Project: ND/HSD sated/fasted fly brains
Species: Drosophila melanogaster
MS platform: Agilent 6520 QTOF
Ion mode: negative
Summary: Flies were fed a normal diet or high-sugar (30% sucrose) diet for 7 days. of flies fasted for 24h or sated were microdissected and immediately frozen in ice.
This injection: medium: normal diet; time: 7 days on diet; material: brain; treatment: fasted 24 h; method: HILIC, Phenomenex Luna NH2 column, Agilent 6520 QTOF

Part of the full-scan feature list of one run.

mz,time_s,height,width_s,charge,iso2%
456.838,773,1.2e3,45,-,-
336.903,773,1.0e3,28,-,-
292.894,773,9.3e2,50,-,-
512.830,773,9.0e2,41,-,-
416.893,773,7.2e2,10,-,-
178.981,774,8.8e2,51,-,-
360.987,774,7.5e2,14,-,-
408.914,774,6.7e2,7,-,-
506.830,775,9.7e2,27,-,-
217.003,775,9.3e2,32,-,-
556.798,775,7.7e2,34,-,-
320.904,776,8.3e2,17,-,-
288.896,777,7.4e2,30,-,-
302.946,778,1.5e3,18,-,-
440.873,778,1.2e3,9,-,-
416.839,778,9.5e2,15,-,-
344.864,778,8.9e2,80,-,-
328.897,779,1.3e3,6,-,-
138.943,779,1.2e3,26,-,-
238.956,779,9.9e2,26,-,-
302.866,779,6.7e2,10,-,-
158.949,781,9.1e2,8,-,-
358.885,782,9.7e2,17,-,-
174.955,783,1.2e3,25,-,-
257.046,783,1.1e3,39,-,-
322.886,783,6.8e2,19,-,-
292.899,784,7.3e2,16,-,-
336.907,785,1.2e3,6,-,-
230.924,786,1.3e3,27,-,-
336.958,786,8.9e2,36,-,-
350.866,787,1.3e3,8,-,-
143.109,787,7.8e2,9,-,-
380.925,787,7.0e2,10,-,-
216.921,788,8.0e2,15,-,-
180.945,790,1.2e3,32,-,-
283.261,790,9.8e2,18,-,-
285.099,790,8.3e2,11,-,-
320.899,790,7.5e2,19,-,-
344.958,791,1.1e3,12,-,-
358.939,791,1.0e3,15,-,-
352.863,793,1.5e3,28,-,-
164.968,793,1.2e3,36,-,-
283.265,793,9.0e2,7,-,-
286.900,794,1.7e3,6,-,-
258.925,794,7.9e2,39,-,-
183.003,794,7.0e2,10,-,-
220.943,795,7.5e2,36,-,-
262.946,798,1.2e3,20,-,-
214.934,798,8.8e2,23,-,-
256.917,798,7.2e2,18,-,-
276.940,799,1.9e3,10,-,-
257.047,799,8.4e2,28,-,-
162.961,799,8.0e2,37,-,-
456.831,801,7.4e2,7,-,-
345.015,802,1.1e3,6,-,-
350.869,804,1.3e3,79,-,-
302.947,804,8.0e2,22,-,-
244.905,805,1.3e3,67,-,-
288.903,806,7.7e2,24,-,-
238.901,807,8.0e2,49,-,-
234.924,807,7.2e2,28,-,-
310.882,808,1.6e3,40,-,-
156.986,808,9.9e2,21,-,-
270.936,809,1.5e3,20,-,-
310.929,813,8.5e2,8,-,-
174.953,814,1.4e3,14,-,-
416.840,815,1.1e3,16,-,-
223.022,815,1.1e3,13,-,-
214.930,815,9.2e2,10,-,-
162.963,815,8.1e2,25,-,-
258.923,817,8.9e2,25,-,-
400.863,817,7.3e2,12,-,-
135.030,818,6.7e2,16,-,-
158.952,819,1.0e3,9,-,-
198.910,819,7.8e2,33,-,-
138.943,820,1.8e3,65,-,-
214.934,820,1.1e3,23,-,-
238.899,820,9.5e2,11,-,-
247.041,820,8.6e2,14,-,-
176.928,824,1.5e3,88,-,-
204.966,824,1.3e3,9,-,-
336.903,824,1.1e3,67,-,-
302.146,824,1.0e3,14,-,-
314.925,824,9.8e2,8,-,-
120.038,825,1.1e3,11,-,-
222.926,825,7.8e2,34,-,-
238.902,826,9.5e2,29,-,-
124.963,826,7.4e2,55,-,-
156.986,827,1.1e3,18,-,-
255.106,827,7.5e2,19,-,-
196.931,827,7.0e2,10,-,-
140.938,827,6.8e2,62,-,-
286.911,829,1.4e3,19,-,-
996.008,830,1.5e3,68,-,-
292.891,831,1.2e3,13,-,-
310.889,832,1.5e3,14,-,-
1030.015,832,1.1e3,9,1,-
143.107,832,1.1e3,86,-,-
178.981,832,7.2e2,16,-,-
210.920,832,6.9e2,10,-,-
